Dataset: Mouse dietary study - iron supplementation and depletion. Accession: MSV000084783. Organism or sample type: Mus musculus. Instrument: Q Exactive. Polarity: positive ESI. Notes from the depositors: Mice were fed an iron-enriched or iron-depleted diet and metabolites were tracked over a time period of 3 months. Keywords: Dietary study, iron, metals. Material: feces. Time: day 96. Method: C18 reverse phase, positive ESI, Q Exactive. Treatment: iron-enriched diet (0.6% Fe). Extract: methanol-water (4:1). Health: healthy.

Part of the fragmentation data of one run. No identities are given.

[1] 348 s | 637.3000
50-100%: 224.0661	345.1545	512.2149	637.2979. 10-50%: 212.0659	329.1239	343.1411	344.1461	388.1384	389.1453	468.2245	514.2261. 0-10%: 387.1296	593.3107.

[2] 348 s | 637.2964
50-100%: 224.0661	345.1550	512.2144	637.2964. 10-50%: 212.0665	329.1236	343.1400	344.1463	387.1316	388.1375	389.1447	468.2253	514.2287. 0-10%: 470.2402.

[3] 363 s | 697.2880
50-100%: 405.1094. 10-50%: 134.0968	228.0303	375.0991	393.1094. 0-10%: 166.0867	180.1020	226.0145	361.1208.

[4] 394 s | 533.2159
50-100%: 142.9388. 10-50%: 413.2662	533.2173.

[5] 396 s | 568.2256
50-100%: 411.2213	527.1994. 10-50%: 393.2102	429.2318	447.2423	509.1882	545.2104. 0-10%: 393.1649	429.1753	465.2527	491.1776.

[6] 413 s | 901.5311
50-100%: 447.2426	465.2529. 10-50%: 411.2212	429.2316	855.5292. 0-10%: 387.2236	393.2113	417.2303	483.2661	492.3278	873.5392.

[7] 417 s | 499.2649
50-100%: 453.2594. 10-50%: 90.9773	431.2774. 0-10%: 417.2417	435.2487.

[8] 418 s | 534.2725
50-100%: 447.2422	465.2531. 10-50%: 362.2328	411.2209	429.2316	511.2583. 0-10%: 344.2223	393.2091	417.2308	483.2629	488.2675	493.2473.

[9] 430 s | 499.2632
50-100%: 431.2773	453.2592. 10-50%: 90.9773. 0-10%: 417.2384	435.2495	499.2675.

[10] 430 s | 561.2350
50-100%: 515.2301. 10-50%: 431.2775. 0-10%: 469.2212	543.3348.

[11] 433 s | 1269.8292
50-100%: 453.2592. 10-50%: 431.2772	861.5458.

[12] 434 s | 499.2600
50-100%: 431.2773	453.2593. 10-50%: 90.9773. 0-10%: 313.1533	417.2380	435.2480	499.2672.

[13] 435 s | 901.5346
50-100%: 465.2532	855.5314. 10-50%: 411.2208	429.2314	447.2426	483.2618. 0-10%: 393.2077	493.2428	511.2559	548.0493	575.2597	730.4127	798.9991	901.5427.

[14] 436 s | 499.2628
50-100%: 453.2592. 10-50%: 90.9773	431.2773. 0-10%: 435.2495.

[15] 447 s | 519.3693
50-100%: 519.3667. 10-50%: 451.2431	501.3569. 0-10%: 93.8986	197.0334	247.1137	259.0363	309.2785	374.8900	392.6803.

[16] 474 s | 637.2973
50-100%: 224.0660	335.1345. 10-50%: 212.0657	313.1523	347.1346	637.2983. 0-10%: 210.0508	211.0583	345.1540	387.1289	617.2899.

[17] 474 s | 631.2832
50-100%: 347.1282	631.2806. 10-50%: 329.1181	359.1290	365.1386	508.2112. 0-10%: 222.0438	224.0596	236.0615	240.0550	341.1198	382.1190	383.1258	506.1960.

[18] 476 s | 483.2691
50-100%: 90.9773	437.2643. 10-50%: 429.3018. 0-10%: 75.0272	92.0533	320.2436	338.2583	483.2729.

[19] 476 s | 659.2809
50-100%: 411.1279	659.2786. 10-50%: 224.0665	335.1342	409.1096	412.1351	534.1931. 0-10%: 212.0663	234.2545	313.1418	427.1239	427.2122	511.9365	536.2086.

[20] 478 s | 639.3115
50-100%: 224.0661	335.1345. 10-50%: 212.0661	313.1525	315.1683	337.1501	347.1347	639.3134. 0-10%: 210.0503	211.0580	349.1504	512.2344	514.2279	619.3057.

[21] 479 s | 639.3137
50-100%: 224.0660	335.1344. 10-50%: 212.0659	313.1523	315.1675	337.1500	347.1345	639.3132. 0-10%: 202.0843	210.0503	211.0581	349.1499	514.2275	619.3060.

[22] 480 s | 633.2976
50-100%: 347.1281	349.1437	633.2961. 10-50%: 224.0597	329.1173	359.1282	365.1392	367.1549	454.2018	508.2127. 0-10%: 240.0551	331.1322	385.1429	510.2281.

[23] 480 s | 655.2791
50-100%: 655.2794. 10-50%: 405.1088	423.1226	530.1940. 0-10%: 180.1026	241.2994	301.1549	309.3264	369.1079	371.1265	406.1175	532.2098	555.1440	641.3536.

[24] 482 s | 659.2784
50-100%: 659.2800. 10-50%: 224.0658	335.1342	409.1121	411.1267	534.1934. 0-10%: 180.1025	211.0586	212.0661	258.8157	392.1972	397.1122	412.1370	536.2125.

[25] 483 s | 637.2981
50-100%: 224.0661	335.1345. 10-50%: 212.0661	313.1524	347.1346	637.2977. 0-10%: 210.0502	211.0582	345.1551	387.1293	512.2160	617.2928.

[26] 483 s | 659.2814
50-100%: 659.2802. 10-50%: 180.1023	224.0660	335.1342	409.1118	411.1275	534.1953. 0-10%: 212.0666	263.2307	355.7259	397.1131	412.1347	434.4993	536.2114.

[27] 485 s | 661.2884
50-100%: 661.2949. 10-50%: 212.0666	224.0664	335.1342	411.1264	412.1364	536.2111. 0-10%: 86.0517	94.0721	211.0588	337.1513	345.1578	613.7437.

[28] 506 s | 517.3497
50-100%: 517.3508. 10-50%: 448.2463	466.2564	499.3401. 0-10%: 154.8500	311.0005	315.1949	387.6676	430.2363	435.2503	447.2399	465.2534.

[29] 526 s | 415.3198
50-100%: 119.0858	415.3183. 10-50%: 81.0706	95.0861	107.0859	109.1016	135.1171	147.1172	161.1326	189.1638	201.1637	215.1795. 0-10%: 149.1325	175.1485.

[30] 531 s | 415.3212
50-100%: 119.0859	415.3191. 10-50%: 81.0707	95.0860	109.1017	121.1015	133.1017	135.1171	147.1169	161.1325	189.1640	201.1635	215.1797	397.3086.

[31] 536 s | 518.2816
50-100%: 449.2578. 10-50%: 413.2366	431.2473	467.2688. 0-10%: 395.2242	472.2741	495.2636.

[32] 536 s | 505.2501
50-100%: 437.2642. 10-50%: 505.2513. 0-10%: 419.2535.

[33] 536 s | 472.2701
50-100%: 413.2367	431.2473	449.2581. 10-50%: 395.2253	467.2694. 0-10%: 413.2917	472.2697.

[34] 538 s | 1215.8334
50-100%: 431.2476	449.2581	823.5402. 10-50%: 413.2368	467.2678. 0-10%: 395.2264	472.2723	541.7128.

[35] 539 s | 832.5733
50-100%: 299.2584. 10-50%: 422.2670	440.2774. 0-10%: 155.0108	268.2639	379.2246	437.2643	438.2668	439.2715.

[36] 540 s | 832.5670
50-100%: 299.2583. 10-50%: 422.2668	440.2775. 0-10%: 155.0104	268.2636	379.2245	437.2656	438.2677	439.2702.

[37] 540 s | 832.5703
50-100%: 299.2583. 10-50%: 422.2670	440.2774. 0-10%: 155.0106	268.2638	379.2251	438.2701	439.2709.

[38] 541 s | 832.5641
50-100%: 299.2584. 10-50%: 422.2671	440.2774. 0-10%: 95.0864	155.0105	268.2637	379.2251	438.2699	439.2685.

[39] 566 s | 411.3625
50-100%: 149.0964	189.1277. 10-50%: 84.0815	175.1121	203.1434	411.3622. 0-10%: 81.0706	95.0860	97.1019	109.1019	121.1014	123.1170	130.0867	174.1042.

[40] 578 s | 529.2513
50-100%: 198.9746	437.2046. 10-50%: 529.2443. 0-10%: 89.0605	95.9512	133.0857	151.0759	195.8460	216.9852	437.1444	511.2363.

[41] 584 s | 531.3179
50-100%: 531.3254. 10-50%: 430.2757	455.2683	483.3407	487.2953. 0-10%: 163.8466	181.2088	243.8536.

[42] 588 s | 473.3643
50-100%: 473.3609. 10-50%: 200.9525. 0-10%: 75.0210	78.9188	90.9771	117.0697	165.0917	205.8052	214.0313	255.2132	337.0027.

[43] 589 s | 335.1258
50-100%: 335.1257. 0-10%: 89.0604	102.1064	121.1016	139.8325	175.7823	177.0437	190.8582	201.1653.

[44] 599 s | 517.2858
50-100%: 176.9925	517.2888. 10-50%: 195.0032	251.0294	425.2449. 0-10%: 219.0629	231.9089	309.2557	309.2860	321.2784	363.2868	443.2519	446.7278	499.3382.

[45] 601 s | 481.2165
50-100%: 345.2378. 10-50%: 165.0910	166.0944	327.2893. 0-10%: 81.0707	93.0706	95.0862	111.1176	121.1020	133.1011	149.0962	155.0105	223.1707	463.2805.

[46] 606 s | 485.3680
50-100%: 187.0368	321.2766. 0-10%: 467.3476.

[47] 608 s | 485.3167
50-100%: 187.0368	321.2766	485.3194.

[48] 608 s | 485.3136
50-100%: 187.0368	321.2767	485.3162.

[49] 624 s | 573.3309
50-100%: 573.3328. 10-50%: 120.9665	164.0086. 0-10%: 83.0861	158.0254	200.9520	205.0582	242.0464	257.0560	267.0962	301.0826	309.2718	529.3055	532.3583.

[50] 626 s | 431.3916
50-100%: 149.0964	189.1277. 10-50%: 90.9773	151.0757	158.9644. 0-10%: 175.1121	203.1435	226.9517	413.3793.

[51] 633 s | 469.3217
50-100%: 469.3230. 10-50%: 425.3392	443.3503. 0-10%: 116.0381	121.1020	121.1105	187.0371	188.0707	209.8568	329.8237	340.7651	401.2436	451.3201	454.3286.

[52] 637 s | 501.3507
50-100%: 501.3549. 10-50%: 219.0631	468.3593	483.3466. 0-10%: 157.0627	173.0581	175.0732	201.0528	305.2816	321.2770	439.3533	457.3634	469.3657	491.7130.

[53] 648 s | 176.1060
50-100%: 135.0793. 10-50%: 94.0532	134.0716	176.1060. 0-10%: 82.0532	93.0453	95.0610	108.0687	109.0401	136.0746	153.0898.

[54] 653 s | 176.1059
50-100%: 135.0792. 10-50%: 94.0531	134.0715	176.1059. 0-10%: 82.0532	93.0453	95.0609	108.0687	109.0400	136.0745	153.0897.

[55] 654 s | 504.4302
50-100%: 428.3655. 10-50%: 164.0834	165.0913. 0-10%: 205.1227	446.3775.

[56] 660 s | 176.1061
50-100%: 135.0793. 10-50%: 94.0531	134.0715	176.1059. 0-10%: 82.0532	93.0453	95.0609	108.0687	109.0401	136.0745	153.0898.

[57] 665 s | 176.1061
50-100%: 135.0793. 10-50%: 94.0531	134.0715	176.1059. 0-10%: 82.0532	93.0453	95.0609	108.0687	109.0401	136.0744	153.0897.

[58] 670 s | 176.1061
50-100%: 135.0792. 10-50%: 94.0531	134.0715	176.1059. 0-10%: 82.0532	93.0453	95.0609	108.0687	109.0400	136.0745	153.0898	161.0823.

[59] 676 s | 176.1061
50-100%: 135.0792. 10-50%: 94.0531	134.0714	176.1058. 0-10%: 82.0532	93.0453	95.0609	108.0686	109.0400	136.0744	153.0897.

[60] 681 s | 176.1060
50-100%: 135.0792. 10-50%: 94.0531	134.0714	176.1058. 0-10%: 82.0532	93.0453	95.0609	108.0686	109.0400	136.0745	153.0897.
